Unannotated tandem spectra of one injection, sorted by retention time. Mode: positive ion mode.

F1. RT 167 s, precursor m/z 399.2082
strong (>30%): 399.208
medium (5-30%): 107.059 119.062 133.949 135.058 147.059 159.061 337.168 339.184 341.199 355.179
weak (<5%): 79.026 115.934 131.062 157.081 159.097 199.099 356.179

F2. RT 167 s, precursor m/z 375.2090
strong (>30%): 105.044 107.060 119.062 133.079 145.080 149.075 157.081 159.097 161.076 169.084 171.098 183.099 195.099 211.133 315.189 355.179 373.192 375.207

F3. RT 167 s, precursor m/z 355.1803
strong (>30%): 337.169 355.179
medium (5-30%): 339.184
weak (<5%): 93.043 107.061 109.076 129.047 131.063 147.098 156.073 157.083 159.095 164.020 171.097 213.024 241.147 338.171 353.202

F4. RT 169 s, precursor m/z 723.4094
strong (>30%): 355.181 371.176 373.191
medium (5-30%): 313.132 356.184 357.195 372.179 374.194 375.203 387.172 387.206 389.187 721.391
weak (<5%): 205.067 314.136 339.186 388.176 390.192

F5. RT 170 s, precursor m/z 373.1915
strong (>30%): 313.132 373.191
medium (5-30%): 105.045 131.064 161.077 314.135 339.187 355.179 371.176
weak (<5%): 133.079 149.075 159.096 169.080 183.101 243.121 257.139 301.131 356.180

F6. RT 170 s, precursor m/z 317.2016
strong (>30%): 91.027 93.043 105.044 107.060 119.061 131.063 133.078 143.064 145.080 147.096 157.081 159.060 159.097 169.082 171.098 173.114 183.099 197.116

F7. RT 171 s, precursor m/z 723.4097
strong (>30%): 357.196 373.191 387.208
medium (5-30%): 313.131 355.180 356.183 358.200 371.176 374.195 387.173 388.178 388.211 389.187 389.216
weak (<5%): 359.206 372.181 375.198 721.396

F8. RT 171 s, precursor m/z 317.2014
strong (>30%): 105.044 107.060 119.062 131.062 133.079 143.064 145.080 147.096 149.076 155.065 157.081 159.062 159.097 169.082 171.098 183.099 187.094 197.116

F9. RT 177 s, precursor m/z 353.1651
strong (>30%): 353.164
medium (5-30%): 91.026 105.045 107.058 119.062 121.078 133.078 137.074 143.062 145.080 147.094 155.068 157.079 159.060 173.075 187.096 295.120 337.169

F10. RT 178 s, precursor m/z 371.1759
strong (>30%): 339.149 355.179 371.180
medium (5-30%): 133.080 143.066 145.042 145.081 157.082 187.055 199.130 201.074 295.120 313.131 327.147 339.187 341.163 353.161 369.162

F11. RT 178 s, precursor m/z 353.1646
strong (>30%): 353.165
medium (5-30%): 81.041 93.042 105.044 107.025 107.059 109.077 121.076 131.062 133.079 137.038 145.082 149.077 157.079 159.096 177.076 187.096 193.072

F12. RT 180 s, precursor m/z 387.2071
strong (>30%): 385.192 387.207
medium (5-30%): 339.182 357.196 369.199 371.176
weak (<5%): 133.080 157.082 175.053 233.099 287.113 325.208 327.108 329.167 353.162 355.151 367.184 370.197

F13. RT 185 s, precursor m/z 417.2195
strong (>30%): 321.174 339.184 357.196 417.220
medium (5-30%): 322.175 340.188 355.177 358.199 359.139 381.196 382.199 399.208 415.202
weak (<5%): 131.064 337.173 373.160 391.173 400.214

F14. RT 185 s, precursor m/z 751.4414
strong (>30%): 357.196 417.219
medium (5-30%): 339.185 358.200 387.207 388.211 399.208 413.187 414.193 415.201 418.223
weak (<5%): 321.173 355.180 359.207 369.198 373.192 381.197 419.225

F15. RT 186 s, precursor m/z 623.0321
strong (>30%): 477.985 540.004 623.032
medium (5-30%): 289.932 331.946 351.953 393.965 413.972 415.968 455.984 475.990 541.009 558.016
weak (<5%): 290.917 353.950 395.958 457.979 478.986

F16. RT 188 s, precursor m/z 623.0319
strong (>30%): 540.004 623.032
medium (5-30%): 331.945 351.952 393.964 413.973 415.966 455.983 457.980 475.990 477.986 541.007 558.016
weak (<5%): 289.932 478.982

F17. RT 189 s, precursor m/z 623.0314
strong (>30%): 477.986 540.004 623.031
medium (5-30%): 289.933 331.945 351.952 393.964 413.971 415.968 455.983 457.979 475.991 541.008 558.016
weak (<5%): 269.924 353.947 373.956 478.982

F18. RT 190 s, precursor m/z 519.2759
strong (>30%): 120.057 140.031 157.060
medium (5-30%): 119.061 121.060 123.092 141.031 158.063 267.138 269.177 296.141 304.137 305.145 371.151 389.155 401.216 451.217 463.194

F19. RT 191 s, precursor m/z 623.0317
strong (>30%): 540.004 623.031
medium (5-30%): 331.945 351.953 393.964 413.972 415.967 455.983 475.990 477.986 541.005 558.015
weak (<5%): 289.932 457.980

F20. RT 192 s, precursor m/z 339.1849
strong (>30%): 138.000 339.185
medium (5-30%): 81.043 93.044 107.062 119.064 119.988 131.062 133.081 134.085 143.063 145.079 147.096 149.074 149.112 159.095 187.133 323.159

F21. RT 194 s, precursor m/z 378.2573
strong (>30%): 151.055 163.056 165.071 177.072 203.091 283.158 301.169 333.197
medium (5-30%): 135.059 149.076 175.057 189.074 191.089 205.106 217.106 255.161 273.173 334.200

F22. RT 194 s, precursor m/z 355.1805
strong (>30%): 355.181
medium (5-30%): 91.025 93.044 105.043 131.063 133.079 143.065 145.081 157.080 195.102 209.114 251.166 297.135 339.186
weak (<5%): 119.061 159.097 167.066 181.084

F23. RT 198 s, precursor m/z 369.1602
strong (>30%): 369.161
medium (5-30%): 91.026 95.058 109.040 121.041 131.068 133.079 143.063 145.081 151.092 155.064 175.092 219.084 257.141 313.936 329.163 349.195 353.162

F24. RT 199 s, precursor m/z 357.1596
strong (>30%): 297.136 357.159
medium (5-30%): 145.080 298.140 355.180
weak (<5%): 105.044 131.062 143.065 157.082 159.098 169.082 171.099 183.099 195.100 197.114 209.117 257.142 315.147

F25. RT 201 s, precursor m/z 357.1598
strong (>30%): 297.136 357.159
medium (5-30%): 257.141 298.139 355.178
weak (<5%): 143.063 145.080 157.082 159.097 171.097 197.116 211.134 315.147

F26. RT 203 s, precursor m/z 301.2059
strong (>30%): 93.042 95.023 105.044 107.060 119.062 121.077 131.064 133.078 143.063 145.081 147.096 149.076 157.080 159.097 161.077 173.113 183.099 185.114

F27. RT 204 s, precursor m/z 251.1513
strong (>30%): 135.058 209.137
medium (5-30%): 98.951 105.044 121.043 133.077 136.061 137.041 152.062 162.048 181.080 191.126 192.134 193.101 195.091 210.145 219.120 251.150

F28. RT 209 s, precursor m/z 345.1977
strong (>30%): 157.081 343.180 343.214
medium (5-30%): 119.062 121.077 131.062 133.079 145.080 149.075 155.066 159.096 169.083 171.098 183.101 185.115 239.167 285.173 345.194

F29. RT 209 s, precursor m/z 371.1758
strong (>30%): 371.175
medium (5-30%): 133.080 135.059 143.064 157.081 173.076 183.097 247.922 327.148 329.166 355.182 369.166 369.194
weak (<5%): 149.075 159.098 161.076 171.097 325.164

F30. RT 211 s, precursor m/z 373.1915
strong (>30%): 371.175 373.190
medium (5-30%): 107.061 131.061 133.078 143.064 145.079 157.080 159.059 161.076 169.081 171.099 233.103 315.185 327.147 329.164 343.179 355.179

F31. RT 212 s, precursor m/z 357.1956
strong (>30%): 355.179 357.195
medium (5-30%): 131.062 133.078 145.081 157.081 183.097
weak (<5%): 93.044 119.062 143.063 147.097 159.096 161.078 171.100 185.077 197.116 209.116 327.183

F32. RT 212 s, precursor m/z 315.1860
strong (>30%): 105.045 107.060 109.040 119.061 121.040 121.078 131.063 133.079 135.059 143.065 145.080 147.096 149.076 157.081 159.097 169.083 171.098 177.073

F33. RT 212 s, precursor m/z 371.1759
strong (>30%): 371.175
medium (5-30%): 131.065 133.077 143.066 147.062 147.096 155.065 159.059 159.098 219.085 285.169 313.130 329.164 341.168 355.181 355.948 369.158 369.195

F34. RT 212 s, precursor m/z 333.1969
strong (>30%): 93.043 105.044 107.060 119.062 129.047 131.063 133.079 143.064 145.080 147.096 149.075 155.065 157.081 159.097 161.076 163.093 171.098 185.115

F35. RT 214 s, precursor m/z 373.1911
strong (>30%): 373.190
medium (5-30%): 93.044 119.061 133.077 143.066 145.081 147.094 155.065 157.081 169.083 183.098 197.114 211.131 257.139 329.161 355.182 371.177
weak (<5%): 135.058

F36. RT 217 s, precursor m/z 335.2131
strong (>30%): 91.027 95.059 105.044 107.061 109.077 119.062 121.078 131.063 133.079 143.064 145.080 147.060 147.097 149.075 157.083 161.077 163.091 171.099

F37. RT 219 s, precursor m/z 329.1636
strong (>30%): 145.081 329.163
medium (5-30%): 95.023 105.045 107.060 131.062 133.078 143.065 147.096 155.065 157.082 159.060 159.097 169.080 170.087 171.099 183.098 211.096

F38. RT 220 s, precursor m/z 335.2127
strong (>30%): 105.045 107.061 119.062 121.078 131.063 133.079 135.095 143.063 145.079 147.095 155.064 157.081 159.098 161.076 161.113 171.097 197.115 213.149

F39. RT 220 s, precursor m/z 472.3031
strong (>30%): 408.304 472.302
medium (5-30%): 249.206 337.263 392.308 409.306
weak (<5%): 152.048 166.065 251.185 265.202 307.248 308.260 338.265 393.309 410.313 457.277

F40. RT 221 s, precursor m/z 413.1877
strong (>30%): 353.164 413.188
medium (5-30%): 309.172 354.167 355.179 369.196
weak (<5%): 105.045 107.060 211.132 310.177 356.182 370.203

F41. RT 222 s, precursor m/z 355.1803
strong (>30%): 355.180
medium (5-30%): 105.043 107.060 119.061 131.063 133.077 143.064 145.081 157.081 169.081 181.083 195.099 209.117 251.166 311.152
weak (<5%): 109.077 183.101 325.168

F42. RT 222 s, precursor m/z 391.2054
strong (>30%): 389.186 389.223
medium (5-30%): 119.063 131.063 143.064 145.081 147.062 147.095 155.067 157.081 161.077 173.076 173.115 177.072 187.096 197.116 208.188 391.203

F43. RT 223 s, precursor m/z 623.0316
strong (>30%): 540.004 623.032
medium (5-30%): 331.945 351.951 393.965 413.971 415.967 455.983 457.979 475.990 477.986 541.007 558.014
weak (<5%): 269.926 289.932 333.942 353.947

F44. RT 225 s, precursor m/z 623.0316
strong (>30%): 540.005 623.032
medium (5-30%): 331.946 351.953 393.965 413.971 415.968 455.982 475.990 477.986 541.008 558.015
weak (<5%): 289.932

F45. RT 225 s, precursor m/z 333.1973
strong (>30%): 91.027 105.045 107.060 119.062 131.062 133.079 135.095 143.064 145.079 147.059 147.096 157.080 159.061 159.096 161.076 171.098 175.094 189.110

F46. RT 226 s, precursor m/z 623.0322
strong (>30%): 477.986 540.005 623.032
medium (5-30%): 289.933 331.944 351.953 393.965 413.971 415.967 455.983 475.990 541.007 558.015
weak (<5%): 269.926 287.936 353.948 457.979 478.983

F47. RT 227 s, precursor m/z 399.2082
strong (>30%): 399.208
medium (5-30%): 105.043 119.063 133.081 145.081 159.098 319.158 337.167 339.184 341.202 379.181 383.178 397.192
weak (<5%): 169.084 171.097 185.116 338.170 383.214

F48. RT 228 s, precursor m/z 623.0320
strong (>30%): 477.986 540.004 623.032
medium (5-30%): 331.944 351.952 393.965 413.972 415.969 455.984 457.981 475.991 541.007 558.016
weak (<5%): 289.933 353.948

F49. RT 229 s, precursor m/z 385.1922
strong (>30%): 323.152 383.176 385.191
medium (5-30%): 159.059 324.155 325.160
weak (<5%): 105.044 123.056 133.079 135.059 147.059 157.080 159.097 160.063 187.055 223.132 283.157 341.166

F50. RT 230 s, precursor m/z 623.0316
strong (>30%): 540.004 623.032
medium (5-30%): 331.945 351.952 393.965 413.970 415.969 455.983 475.990 477.986 541.007 558.015
weak (<5%): 289.931 457.979

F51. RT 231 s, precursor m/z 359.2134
strong (>30%): 105.044 119.062 143.064 145.080 155.066 157.081 169.082 171.098 197.115 215.127 357.196 359.211
medium (5-30%): 121.078 131.063 159.097 183.099 185.114 195.100

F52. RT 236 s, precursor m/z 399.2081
strong (>30%): 339.185 399.208
medium (5-30%): 145.080 157.081 281.140 321.172 337.168 340.186 341.197 381.196 397.193
weak (<5%): 107.061 131.063 197.118 319.157 322.174 379.183 382.200

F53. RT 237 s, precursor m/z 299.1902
strong (>30%): 105.044 107.061 119.062 131.063 133.079 143.063 145.080 147.096 155.065 157.081 159.096 169.082 171.097 181.082 183.100 197.115 253.183 299.190

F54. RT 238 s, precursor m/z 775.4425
strong (>30%): 399.208
medium (5-30%): 321.173 381.196 397.192 400.213 401.222 403.239
weak (<5%): 337.170 339.185 382.201 385.192 387.208 398.192 402.228 413.189 443.237 457.214

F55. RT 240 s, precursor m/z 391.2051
strong (>30%): 389.224
medium (5-30%): 105.044 119.061 131.063 133.079 143.064 145.081 147.096 155.068 157.080 159.097 169.080 181.082 183.099 195.099 209.118 251.167 297.173

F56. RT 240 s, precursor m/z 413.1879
strong (>30%): 351.149 353.163 355.180 411.175 413.189
medium (5-30%): 117.046 119.062 133.079 145.079 147.057 149.075 155.065 157.082 313.166 337.172 354.171 395.180 411.220

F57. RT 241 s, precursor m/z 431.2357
strong (>30%): 339.185 371.212 431.235
medium (5-30%): 143.065 197.114 321.176 340.187 352.315 353.203 369.198 370.197 372.215 373.192 381.197 382.200 399.207 429.220 429.281

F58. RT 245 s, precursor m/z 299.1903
strong (>30%): 105.044 119.062 131.063 133.079 145.080 155.065 157.081 159.096 169.081 171.098 173.077 183.099 187.094 197.116 211.132 215.128 253.182 299.190

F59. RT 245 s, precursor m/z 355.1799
strong (>30%): 355.180
medium (5-30%): 105.045 119.061 133.079 143.064 145.080 147.097 157.083 159.097 181.083 183.097 185.117 195.099 197.116 209.116 251.165 311.158 329.171

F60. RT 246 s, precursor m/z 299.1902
strong (>30%): 105.044 107.061 119.062 131.063 133.078 143.063 145.080 147.096 155.065 157.080 159.097 169.083 171.098 183.099 197.115 215.127 253.182 299.190

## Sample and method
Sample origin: Sarcophyton glaucum
Mass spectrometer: maXis
Preparation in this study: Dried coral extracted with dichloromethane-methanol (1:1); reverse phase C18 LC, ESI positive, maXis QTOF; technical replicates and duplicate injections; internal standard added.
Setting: Wonder Channel
Extract: dichloromethane-methanol (1:1)
Strain: S. glaucum clade F
Latitude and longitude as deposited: 7.18 N, 134.36 E
Material: soft coral crude extract
Method: C18 reverse phase, ESI positive, maXis
Project: Sarcophyton coral samples from Palau
